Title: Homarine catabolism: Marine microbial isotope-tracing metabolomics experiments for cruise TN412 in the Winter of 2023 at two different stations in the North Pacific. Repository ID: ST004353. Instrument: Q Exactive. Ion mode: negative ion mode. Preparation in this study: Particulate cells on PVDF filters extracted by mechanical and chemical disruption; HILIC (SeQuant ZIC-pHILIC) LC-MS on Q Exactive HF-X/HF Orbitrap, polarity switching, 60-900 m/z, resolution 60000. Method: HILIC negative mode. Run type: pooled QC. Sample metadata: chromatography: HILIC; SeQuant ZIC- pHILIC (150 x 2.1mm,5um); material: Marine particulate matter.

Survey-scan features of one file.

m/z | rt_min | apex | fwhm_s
125.035 | 22.28 | 4.9e5 | 20
147.067 | 22.28 | 4.8e5 | 24
189.078 | 22.28 | 4.1e5 | 24
116.024 | 22.28 | 3.7e5 | 24
133.040 | 22.28 | 3.7e5 | 24
202.073 | 22.28 | 3.5e5 | 9
152.046 | 22.28 | 3.4e5 | 24
67.029 | 22.28 | 3.4e5 | 20
173.046 | 22.28 | 3.3e5 | 20
116.928 | 22.28 | 3.1e5 | 93
186.078 | 22.28 | 3.1e5 | 25
146.071 | 22.28 | 2.9e5 | 24
73.016 | 22.28 | 2.7e5 | 13
96.056 | 22.28 | 2.5e5 | 20
138.030 | 22.28 | 2.4e5 | 20
120.019 | 22.28 | 2.4e5 | 26
201.078 | 22.28 | 2.2e5 | 14
117.020 | 22.28 | 2.1e5 | 14
134.071 | 22.28 | 2.1e5 | 27
216.089 | 22.28 | 2.0e5 | 23
184.062 | 22.28 | 1.8e5 | 15
147.030 | 22.28 | 1.8e5 | 19
178.062 | 22.28 | 1.8e5 | 19
119.060 | 22.28 | 1.7e5 | 23
135.067 | 22.28 | 1.7e5 | 25
205.073 | 22.28 | 1.7e5 | 16
204.089 | 22.28 | 1.6e5 | 17
137.046 | 22.28 | 1.6e5 | 22
161.083 | 22.28 | 1.6e5 | 10
156.056 | 22.28 | 1.5e5 | 20
169.051 | 22.28 | 1.4e5 | 13
133.059 | 22.28 | 1.4e5 | 25
117.045 | 22.28 | 1.3e5 | 17
159.030 | 22.28 | 1.3e5 | 9
112.039 | 22.28 | 1.3e5 | 24
162.078 | 22.28 | 1.3e5 | 25
203.093 | 22.28 | 1.3e5 | 10
203.057 | 22.28 | 1.3e5 | 13
126.030 | 22.28 | 1.3e5 | 16
176.057 | 22.28 | 1.2e5 | 10
162.030 | 22.28 | 1.2e5 | 12
180.077 | 22.28 | 1.1e5 | 32
207.088 | 22.28 | 1.1e5 | 9
190.062 | 22.28 | 1.0e5 | 18
141.066 | 22.28 | 9.0e4 | 24
80.916 | 22.28 | 8.6e4 | 13
108.044 | 22.28 | 8.5e4 | 11
155.045 | 22.28 | 8.4e4 | 25
156.041 | 22.28 | 8.4e4 | 8
168.077 | 22.28 | 8.2e4 | 10
255.100 | 22.28 | 8.2e4 | 10
69.016 | 22.28 | 7.8e4 | 22
188.094 | 22.28 | 7.7e4 | 23
118.004 | 22.28 | 7.7e4 | 22
102.019 | 22.28 | 7.5e4 | 10
230.068 | 22.28 | 7.5e4 | 7
96.019 | 22.28 | 7.2e4 | 10
174.041 | 22.28 | 7.1e4 | 9
231.088 | 22.28 | 7.1e4 | 9
220.084 | 22.28 | 7.0e4 | 22
125.071 | 22.28 | 6.6e4 | 12
234.100 | 22.28 | 6.6e4 | 18
206.068 | 22.28 | 6.5e4 | 12
112.003 | 22.28 | 6.5e4 | 21
217.084 | 22.28 | 6.4e4 | 9
253.085 | 22.28 | 6.2e4 | 8
99.055 | 22.28 | 5.8e4 | 12
94.913 | 22.28 | 5.8e4 | 18
112.014 | 22.28 | 5.7e4 | 8
253.925 | 22.28 | 5.5e4 | 27
195.067 | 22.28 | 5.1e4 | 8
221.937 | 22.28 | 4.9e4 | 15
186.042 | 22.28 | 4.5e4 | 9
239.105 | 22.28 | 4.4e4 | 24
119.024 | 22.29 | 4.7e5 | 24
137.035 | 22.29 | 3.4e5 | 14
96.008 | 22.29 | 2.3e5 | 24
190.073 | 22.29 | 2.1e5 | 17
198.078 | 22.29 | 1.8e5 | 23
191.057 | 22.29 | 1.8e5 | 26
142.040 | 22.29 | 1.5e5 | 14
193.073 | 22.29 | 1.5e5 | 25
151.050 | 22.29 | 1.5e5 | 25
151.062 | 22.29 | 1.4e5 | 24
164.082 | 22.29 | 1.2e5 | 9
211.073 | 22.29 | 8.4e4 | 8
137.071 | 22.29 | 8.1e4 | 4
189.041 | 22.29 | 7.7e4 | 22
61.004 | 22.29 | 7.1e4 | 22
164.057 | 22.29 | 6.7e4 | 46
199.073 | 22.29 | 6.1e4 | 25
141.020 | 22.29 | 4.8e4 | 9
129.045 | 22.29 | 4.6e4 | 6
80.024 | 22.29 | 4.3e4 | 11
94.029 | 22.31 | 2.9e5 | 10
108.056 | 22.31 | 2.0e5 | 20
61.017 | 22.31 | 1.5e5 | 10
158.035 | 22.31 | 1.4e5 | 25
228.089 | 22.31 | 1.4e5 | 15
174.078 | 22.31 | 1.3e5 | 19
230.105 | 22.31 | 9.9e4 | 19
109.003 | 22.31 | 6.9e4 | 25
84.044 | 22.31 | 6.8e4 | 37
180.041 | 22.31 | 6.3e4 | 10
93.020 | 22.31 | 6.2e4 | 9
246.100 | 22.31 | 6.1e4 | 22
188.083 | 22.31 | 5.8e4 | 9
177.078 | 22.33 | 3.5e5 | 25
89.013 | 22.33 | 3.4e5 | 24
144.056 | 22.33 | 3.1e5 | 24
174.067 | 22.33 | 1.9e5 | 18
137.940 | 22.33 | 1.8e5 | 46
183.067 | 22.33 | 1.2e5 | 20
172.051 | 22.33 | 1.1e5 | 31
225.089 | 22.33 | 9.3e4 | 14
122.071 | 22.33 | 8.2e4 | 18
170.047 | 22.33 | 8.0e4 | 14
96.044 | 22.33 | 7.7e4 | 24
108.032 | 22.33 | 7.4e4 | 10
144.019 | 22.33 | 6.0e4 | 11
103.029 | 22.33 | 6.0e4 | 24
126.066 | 22.33 | 5.9e4 | 6
152.082 | 22.33 | 5.3e4 | 7
182.047 | 22.33 | 5.0e4 | 8
229.073 | 22.33 | 4.7e4 | 15
80.964 | 22.34 | 4.8e5 | 255
149.046 | 22.34 | 4.7e5 | 24
160.051 | 22.34 | 3.5e5 | 9
161.046 | 22.34 | 3.4e5 | 24
187.062 | 22.34 | 3.3e5 | 24
166.062 | 22.34 | 2.5e5 | 24
113.035 | 22.34 | 2.5e5 | 24
150.030 | 22.34 | 2.4e5 | 20
123.019 | 22.34 | 2.3e5 | 24
179.057 | 22.34 | 2.2e5 | 9
98.035 | 22.34 | 2.1e5 | 25
165.077 | 22.34 | 1.9e5 | 8
108.039 | 22.34 | 1.7e5 | 12
79.029 | 22.34 | 1.7e5 | 11
110.024 | 22.34 | 1.5e5 | 25
160.062 | 22.34 | 1.4e5 | 24
100.039 | 22.34 | 1.4e5 | 26
154.061 | 22.34 | 1.4e5 | 12
84.008 | 22.34 | 1.3e5 | 24
149.035 | 22.34 | 1.2e5 | 19
135.019 | 22.34 | 1.2e5 | 14
72.992 | 22.34 | 1.2e5 | 7
123.030 | 22.34 | 1.0e5 | 19
243.100 | 22.34 | 1.0e5 | 11
85.040 | 22.34 | 8.4e4 | 8
167.057 | 22.34 | 8.2e4 | 14
164.065 | 22.34 | 7.5e4 | 41
71.013 | 22.34 | 7.4e4 | 19
115.050 | 22.34 | 7.1e4 | 24
101.035 | 22.34 | 6.8e4 | 26
254.924 | 22.34 | 6.6e4 | 17
215.094 | 22.34 | 6.2e4 | 10
167.045 | 22.34 | 6.2e4 | 12
163.051 | 22.34 | 6.2e4 | 24
134.054 | 22.34 | 6.1e4 | 10
201.089 | 22.34 | 6.1e4 | 5
122.043 | 22.34 | 5.3e4 | 18
188.046 | 22.34 | 5.2e4 | 8
83.993 | 22.34 | 4.7e4 | 8
187.081 | 22.34 | 4.5e4 | 5
69.008 | 22.36 | 3.9e5 | 20
111.019 | 22.36 | 3.7e5 | 20
99.019 | 22.36 | 3.7e5 | 20
164.046 | 22.36 | 2.9e5 | 25
140.046 | 22.36 | 2.6e5 | 25
139.050 | 22.36 | 2.2e5 | 20
76.003 | 22.36 | 1.8e5 | 19
127.050 | 22.36 | 1.7e5 | 25
177.041 | 22.36 | 1.0e5 | 18
129.030 | 22.36 | 1.0e5 | 7
97.003 | 22.36 | 9.9e4 | 24
141.030 | 22.36 | 8.3e4 | 34
168.041 | 22.36 | 8.0e4 | 8
153.030 | 22.36 | 7.7e4 | 9
85.003 | 22.36 | 6.9e4 | 10
124.014 | 22.36 | 6.0e4 | 26
61.001 | 22.37 | 3.2e5 | 11
61.027 | 22.37 | 6.8e4 | 26
184.937 | 22.40 | 8.2e4 | 144
243.434 | 22.40 | 4.4e4 | 11
90.970 | 22.45 | 5.1e5 | 18
204.089 | 22.56 | 5.4e4 | 11
108.056 | 22.58 | 1.7e5 | 7
110.024 | 22.58 | 1.2e5 | 7
158.046 | 22.58 | 8.3e4 | 7
141.030 | 22.58 | 7.2e4 | 4
230.105 | 22.58 | 5.6e4 | 9
232.084 | 22.58 | 5.0e4 | 12
93.028 | 22.58 | 4.7e4 | 5
241.085 | 22.58 | 4.6e4 | 9
124.051 | 22.59 | 5.0e5 | 6
90.970 | 22.59 | 4.9e5 | 7
110.035 | 22.59 | 4.9e5 | 6
108.019 | 22.59 | 4.8e5 | 6
97.040 | 22.59 | 3.4e5 | 6
137.035 | 22.59 | 2.8e5 | 6
69.008 | 22.59 | 2.6e5 | 6
140.046 | 22.59 | 2.5e5 | 6
67.029 | 22.59 | 2.3e5 | 6
152.046 | 22.59 | 2.2e5 | 6
84.019 | 22.59 | 1.8e5 | 6
104.024 | 22.59 | 1.7e5 | 6
98.035 | 22.59 | 1.6e5 | 5
110.043 | 22.59 | 1.6e5 | 6
76.003 | 22.59 | 1.4e5 | 6
138.030 | 22.59 | 1.4e5 | 5
178.062 | 22.59 | 1.3e5 | 7
79.029 | 22.59 | 1.3e5 | 6
160.062 | 22.59 | 1.2e5 | 6
151.051 | 22.59 | 1.2e5 | 5
184.062 | 22.59 | 1.0e5 | 6
94.040 | 22.59 | 7.5e4 | 5
165.041 | 22.59 | 6.2e4 | 4
168.041 | 22.59 | 4.8e4 | 8
198.956 | 22.59 | 4.6e4 | 36
129.055 | 22.59 | 4.5e4 | 15
90.009 | 22.61 | 5.0e5 | 9
138.066 | 22.61 | 2.9e5 | 7
166.062 | 22.61 | 2.1e5 | 6
202.073 | 22.61 | 2.0e5 | 6
150.030 | 22.61 | 1.7e5 | 6
117.020 | 22.61 | 1.5e5 | 6
72.992 | 22.61 | 1.1e5 | 5
149.035 | 22.61 | 1.0e5 | 6
200.094 | 22.61 | 7.6e4 | 13
84.044 | 22.61 | 5.9e4 | 11
126.019 | 22.61 | 5.9e4 | 7
148.062 | 22.61 | 5.7e4 | 5
167.057 | 22.61 | 5.3e4 | 14
217.073 | 22.61 | 5.2e4 | 15
99.055 | 22.61 | 4.8e4 | 15
300.924 | 22.64 | 5.6e4 | 19
75.993 | 22.65 | 5.1e5 | 96
243.933 | 22.65 | 4.8e4 | 8
256.424 | 22.65 | 4.5e4 | 39
155.036 | 22.73 | 4.8e4 | 11
135.038 | 22.73 | 4.2e4 | 5
256.922 | 22.75 | 7.0e4 | 7
221.943 | 22.75 | 4.2e4 | 19
242.933 | 22.79 | 6.8e4 | 20
242.105 | 22.81 | 5.2e4 | 10
61.027 | 22.82 | 8.8e4 | 37
225.089 | 22.82 | 5.1e4 | 23
61.017 | 22.85 | 2.9e5 | 20
255.923 | 22.85 | 6.6e4 | 33
123.067 | 22.85 | 4.9e4 | 22
116.034 | 22.85 | 4.9e4 | 11
148.112 | 22.85 | 4.8e4 | 13
61.001 | 22.87 | 3.9e5 | 3
221.439 | 22.87 | 4.9e4 | 13
207.948 | 22.88 | 7.7e4 | 19
312.897 | 22.90 | 5.6e4 | 53
188.057 | 22.92 | 1.2e5 | 30
168.077 | 22.92 | 7.6e4 | 25
240.089 | 22.92 | 4.4e4 | 18
82.040 | 22.93 | 5.0e5 | 34
123.055 | 22.93 | 5.0e5 | 20
97.040 | 22.93 | 4.8e5 | 31
149.046 | 22.93 | 4.5e5 | 30
111.019 | 22.93 | 4.5e5 | 30
157.051 | 22.93 | 4.4e5 | 16
111.055 | 22.93 | 4.2e5 | 16
160.051 | 22.93 | 3.5e5 | 22
113.035 | 22.93 | 3.5e5 | 30
138.066 | 22.93 | 3.4e5 | 13
116.024 | 22.93 | 3.4e5 | 30
189.078 | 22.93 | 3.3e5 | 24
147.067 | 22.93 | 3.3e5 | 27
98.035 | 22.93 | 2.8e5 | 29
146.035 | 22.93 | 2.8e5 | 25
139.050 | 22.93 | 2.6e5 | 25
138.030 | 22.93 | 2.5e5 | 30
173.046 | 22.93 | 2.2e5 | 30
144.056 | 22.93 | 2.2e5 | 24
186.078 | 22.93 | 2.2e5 | 13
96.056 | 22.93 | 2.1e5 | 13
108.056 | 22.93 | 2.1e5 | 20
94.004 | 22.93 | 2.0e5 | 24
110.024 | 22.93 | 1.9e5 | 30
193.073 | 22.93 | 1.9e5 | 13
114.019 | 22.93 | 1.8e5 | 35
172.062 | 22.93 | 1.8e5 | 17
178.062 | 22.93 | 1.7e5 | 33
174.067 | 22.93 | 1.7e5 | 14
201.078 | 22.93 | 1.5e5 | 23
147.030 | 22.93 | 1.5e5 | 31
173.083 | 22.93 | 1.4e5 | 21
216.089 | 22.93 | 1.4e5 | 19
176.046 | 22.93 | 1.4e5 | 36
134.071 | 22.93 | 1.4e5 | 12
149.035 | 22.93 | 1.3e5 | 35
191.093 | 22.93 | 1.3e5 | 11
158.035 | 22.93 | 1.3e5 | 20
162.030 | 22.93 | 1.3e5 | 10
214.081 | 22.93 | 1.3e5 | 66
198.078 | 22.93 | 1.2e5 | 13
135.067 | 22.93 | 1.2e5 | 11
94.040 | 22.93 | 1.2e5 | 17
177.041 | 22.93 | 1.1e5 | 25
162.078 | 22.93 | 1.1e5 | 13
117.045 | 22.93 | 1.1e5 | 15
161.083 | 22.93 | 1.1e5 | 16
149.054 | 22.93 | 1.1e5 | 21
160.062 | 22.93 | 1.1e5 | 26
142.040 | 22.93 | 1.0e5 | 19
180.077 | 22.93 | 9.9e4 | 28
204.089 | 22.93 | 9.8e4 | 21
119.035 | 22.93 | 9.7e4 | 16
119.060 | 22.93 | 9.6e4 | 20
93.045 | 22.93 | 9.3e4 | 15
207.088 | 22.93 | 9.2e4 | 13
174.078 | 22.93 | 8.9e4 | 13
199.062 | 22.93 | 8.8e4 | 16
183.067 | 22.93 | 8.6e4 | 20
200.094 | 22.93 | 8.0e4 | 11
196.063 | 22.93 | 7.8e4 | 12
199.073 | 22.93 | 7.8e4 | 10
141.066 | 22.93 | 7.7e4 | 24
143.035 | 22.93 | 7.4e4 | 16
148.062 | 22.93 | 7.3e4 | 11
96.044 | 22.93 | 6.8e4 | 9
112.051 | 22.93 | 6.7e4 | 19
126.066 | 22.93 | 6.5e4 | 12
186.067 | 22.93 | 4.7e4 | 11
112.014 | 22.93 | 4.6e4 | 23
112.998 | 22.93 | 4.5e4 | 14
187.062 | 22.95 | 3.0e5 | 21
203.093 | 22.95 | 9.0e4 | 15
84.044 | 22.95 | 7.9e4 | 19
178.073 | 22.95 | 7.0e4 | 15
176.082 | 22.95 | 6.5e4 | 34
243.100 | 22.95 | 6.0e4 | 27
116.034 | 22.95 | 5.9e4 | 8
230.955 | 22.95 | 5.5e4 | 28
78.918 | 22.95 | 5.2e4 | 74
196.072 | 22.95 | 4.8e4 | 8
64.018 | 22.95 | 4.8e4 | 9
259.095 | 22.95 | 4.4e4 | 7
61.996 | 22.96 | 5.2e5 | 134
310.898 | 22.96 | 1.1e5 | 14
311.398 | 22.96 | 9.3e4 | 26
312.398 | 22.96 | 7.9e4 | 50
158.963 | 22.96 | 6.0e4 | 15
99.027 | 22.96 | 4.3e4 | 8
140.046 | 22.98 | 3.7e5 | 30
146.072 | 22.98 | 2.0e5 | 25
117.020 | 22.98 | 1.6e5 | 30
115.029 | 22.98 | 1.2e5 | 17
165.078 | 22.98 | 1.0e5 | 26
185.083 | 22.98 | 1.0e5 | 13
156.056 | 22.98 | 9.4e4 | 29
169.051 | 22.98 | 9.3e4 | 20
158.072 | 22.98 | 8.1e4 | 16
163.051 | 22.98 | 8.0e4 | 9
221.445 | 22.98 | 6.3e4 | 7
155.036 | 22.98 | 6.3e4 | 23
139.062 | 22.98 | 5.9e4 | 19
225.089 | 22.98 | 5.6e4 | 6
137.071 | 22.98 | 5.5e4 | 11
170.047 | 22.98 | 5.5e4 | 25
213.088 | 22.98 | 5.3e4 | 10
170.056 | 22.98 | 5.3e4 | 9
103.029 | 22.98 | 5.3e4 | 30
80.000 | 22.98 | 5.0e4 | 12
96.032 | 22.98 | 4.8e4 | 28
188.046 | 22.98 | 4.4e4 | 21
175.062 | 22.99 | 4.7e5 | 30
133.051 | 22.99 | 4.6e5 | 35
162.067 | 22.99 | 4.2e5 | 16
119.024 | 22.99 | 4.0e5 | 30
137.035 | 22.99 | 4.0e5 | 30
159.067 | 22.99 | 3.8e5 | 30
161.046 | 22.99 | 3.2e5 | 30
152.046 | 22.99 | 3.2e5 | 30
133.040 | 22.99 | 3.0e5 | 30
166.062 | 22.99 | 2.8e5 | 30
150.030 | 22.99 | 2.6e5 | 29
89.013 | 22.99 | 2.6e5 | 28
177.078 | 22.99 | 2.5e5 | 31
135.030 | 22.99 | 2.3e5 | 13
202.073 | 22.99 | 2.2e5 | 19
179.057 | 22.99 | 1.8e5 | 30
190.073 | 22.99 | 1.7e5 | 25
151.051 | 22.99 | 1.5e5 | 30
79.029 | 22.99 | 1.5e5 | 30
92.032 | 22.99 | 1.3e5 | 23
132.019 | 22.99 | 1.3e5 | 10
203.057 | 22.99 | 1.2e5 | 12
97.003 | 22.99 | 1.2e5 | 31
184.062 | 22.99 | 1.1e5 | 13
159.031 | 22.99 | 1.1e5 | 15
172.051 | 22.99 | 1.1e5 | 16
228.089 | 22.99 | 1.1e5 | 17
115.014 | 22.99 | 9.8e4 | 30
176.057 | 22.99 | 9.1e4 | 28
